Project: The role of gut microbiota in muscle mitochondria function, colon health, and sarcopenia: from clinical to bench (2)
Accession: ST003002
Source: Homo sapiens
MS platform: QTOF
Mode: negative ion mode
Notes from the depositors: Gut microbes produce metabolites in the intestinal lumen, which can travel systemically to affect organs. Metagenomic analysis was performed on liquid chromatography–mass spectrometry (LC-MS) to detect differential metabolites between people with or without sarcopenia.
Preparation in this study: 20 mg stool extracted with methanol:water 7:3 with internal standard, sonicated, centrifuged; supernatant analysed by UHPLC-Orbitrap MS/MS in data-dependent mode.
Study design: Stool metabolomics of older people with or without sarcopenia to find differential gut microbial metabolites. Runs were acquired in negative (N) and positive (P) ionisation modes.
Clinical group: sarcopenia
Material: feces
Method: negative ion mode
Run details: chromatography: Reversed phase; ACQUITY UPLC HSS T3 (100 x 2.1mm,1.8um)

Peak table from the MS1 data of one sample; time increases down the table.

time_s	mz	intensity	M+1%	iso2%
593	295.264	5.6e2	-	-
593	119.947	2.7e2	-	-
594	197.962	6.1e2	-	-
594	199.850	3.4e2	-	-
594	375.288	5.2e2	-	-
595	255.790	4.4e2	-	-
595	409.250	6.1e2	-	-
596	458.250	3.8e2	-	-
598	201.906	5.5e2	-	-
598	227.201	7.1e2	-	-
598	59.015	3.9e2	-	-
598	174.967	2.8e2	-	-
599	389.268	5.1e2	-	-
599	101.002	3.6e2	-	-
600	141.016	4.5e2	-	-
600	82.954	2.8e2	-	-
600	297.152	4.5e2	-	-
601	265.147	6.3e2	-	-
601	361.237	4.7e2	-	-
601	209.949	2.9e2	-	-
602	768.861	4.6e2	-	-
604	379.245	7.9e2	-	-
604	433.216	3.2e2	-	-
605	382.219	1.1e3	-	-
605	256.845	3.4e2	-	-
605	355.200	2.9e2	-	-
605	199.852	2.5e2	-	-
606	494.331	4.4e2	-	-
607	213.186	1.1e3	-	-
608	786.838	2.8e2	-	-
609	141.016	4.0e2	-	-
609	101.924	3.5e2	-	-
609	209.949	2.9e2	-	-
609	217.854	2.8e2	-	-
610	271.226	6.5e2	-	-
613	114.990	3.4e2	-	-
613	333.219	3.1e2	-	-
614	612.893	3.2e2	-	-
614	379.245	2.7e2	-	-
616	216.853	1.2e3	-	-
619	253.794	7.2e2	-	-
620	255.790	5.4e2	-	-
621	439.245	5.6e2	-	-
622	174.967	2.8e2	-	-
623	333.219	3.8e2	-	-
623	786.838	3.0e2	-	-
623	403.284	5.7e2	-	-
624	413.290	9.2e2	-	-
624	391.242	3.6e2	-	-
624	389.245	1.1e3	-	-
625	469.255	4.3e2	-	-
625	96.959	2.7e2	-	-
628	212.910	6.3e2	-	-
628	628.870	2.5e2	-	-
631	227.201	4.7e2	-	-
633	391.242	5.5e2	-	-
633	413.289	8.9e2	-	-
633	114.990	3.1e2	-	-
633	786.839	3.0e2	-	-
633	174.966	2.9e2	-	-
634	271.227	1.3e3	-	-
636	138.890	4.1e2	-	-
637	235.820	4.5e2	-	-
639	197.962	2.7e2	-	-
641	101.925	3.7e2	-	-
642	599.365	6.6e2	-	-
642	1036.991	6.5e2	-	-
643	174.967	3.1e2	-	-
643	114.990	2.8e2	-	-
644	357.279	4.3e2	-	-
645	650.865	5.3e2	-	-
645	786.836	2.7e2	-	-
646	156.944	3.7e2	-	-
649	253.217	6.0e2	-	-
649	138.890	3.0e2	-	-
650	311.168	1.0e3	-	-
652	365.245	3.6e2	-	-
652	153.868	3.5e2	-	-
654	253.794	4.3e2	-	-
655	465.302	2.9e2	-	-
657	199.850	5.1e2	-	-
658	241.216	9.4e2	-	-
658	236.816	6.4e2	-	-
661	786.838	3.0e2	-	-
662	159.919	5.3e2	-	-
663	429.193	1.2e3	-	-
663	365.245	1.2e3	-	-
663	156.944	1.0e3	-	-
663	529.118	6.9e2	-	-
663	84.939	5.5e2	-	-
663	367.243	4.3e2	-	-
663	178.844	3.3e2	-	-
663	190.944	3.1e2	-	-
663	391.262	5.4e2	-	-
664	386.195	4.3e2	-	-
665	297.222	5.6e2	-	-
665	113.926	5.6e2	-	-
665	101.925	4.5e2	-	-
666	258.864	6.6e2	-	-
666	235.820	3.7e2	-	-
666	770.861	4.4e2	-	-
666	153.868	3.0e2	-	-
667	162.914	7.5e2	-	-
670	364.938	7.6e2	-	-
670	114.990	4.1e2	-	-
672	174.967	3.7e2	-	-
673	84.938	2.6e2	-	-
678	786.838	3.0e2	-	-
678	79.958	3.0e2	-	-
681	146.966	3.9e2	-	-
682	325.183	8.8e2	-	-
682	465.302	7.1e2	-	-
682	483.312	2.8e2	-	-
683	114.990	3.1e2	-	-
684	514.891	9.6e2	-	-
686	339.199	4.4e2	-	-
686	190.944	2.7e2	-	-
688	146.966	3.3e2	-	-
688	634.888	5.8e2	-	-
689	114.990	2.8e2	-	-
690	612.893	4.3e2	-	-
691	500.912	4.6e2	-	-
692	256.236	3.1e2	-	-
693	79.958	2.9e2	-	-
693	110.984	1.0e3	-	-
693	216.853	7.6e2	-	-
693	84.938	6.6e2	-	-
693	258.864	5.8e2	-	-
693	97.931	4.8e2	-	-
693	159.920	4.8e2	-	-
693	340.866	4.2e2	-	-
693	138.890	4.1e2	-	-
694	443.151	9.7e2	-	-
694	115.949	3.2e2	-	-
695	113.926	3.6e2	-	-
697	457.326	3.1e2	-	-
698	146.966	3.3e2	-	-
699	103.977	2.8e2	-	-
701	786.839	3.0e2	-	-
701	363.941	8.0e2	-	-
701	317.224	3.7e2	-	-
702	340.866	5.1e2	-	-
702	84.939	5.4e2	-	-
702	86.954	3.0e2	-	-
703	563.099	7.1e2	-	-
703	97.931	5.4e2	-	-
703	467.276	4.3e2	-	-
703	339.199	3.8e2	-	-
703	485.282	3.0e2	-	-
703	199.850	3.8e2	-	-
703	463.180	3.1e2	-	-
704	156.944	9.6e2	-	-
704	311.168	3.5e2	-	-
704	118.927	1.1e3	-	-
705	79.958	2.9e2	-	-
706	243.916	3.9e2	-	-
706	162.914	3.8e2	-	-
706	138.890	4.1e2	-	-
709	160.938	6.8e2	-	-
709	529.866	6.4e2	-	-
710	379.178	5.6e2	-	-
710	393.276	9.6e2	-	-
712	226.978	8.3e2	-	-
714	174.967	4.0e2	-	-
714	197.962	3.2e2	-	-
715	284.931	5.8e2	-	-
715	146.966	3.1e2	-	-
715	79.958	2.5e2	-	-
716	190.944	2.9e2	-	-
716	60.988	6.0e2	-	-
718	520.908	9.3e2	-	-
720	269.248	3.1e2	-	-
720	656.882	2.8e2	-	-
721	268.953	9.3e2	-	-
721	204.970	6.2e2	-	-
722	469.911	3.0e2	-	-
723	369.300	3.1e2	-	-
723	786.838	2.9e2	-	-
724	103.977	1.1e3	-	-
724	243.916	4.1e2	-	-
725	366.225	1.2e3	-	-
725	197.962	1.1e3	-	-
725	201.906	8.8e2	-	-
725	381.172	8.6e2	-	-
725	97.932	6.2e2	-	-
725	485.280	5.2e2	-	-
725	639.554	7.7e2	-	-
726	138.019	6.1e2	-	-
726	575.293	4.1e2	-	-
726	509.287	7.8e2	-	-
726	337.235	7.2e2	-	-
726	283.259	4.1e2	-	-
727	255.232	1.3e3	-	-
727	156.990	7.2e2	-	-
727	279.233	4.3e2	-	-
727	431.352	3.6e2	-	-
727	181.072	3.0e2	-	-
727	269.248	1.0e3	-	-
727	483.271	8.5e2	-	-
727	379.224	4.3e2	-	-
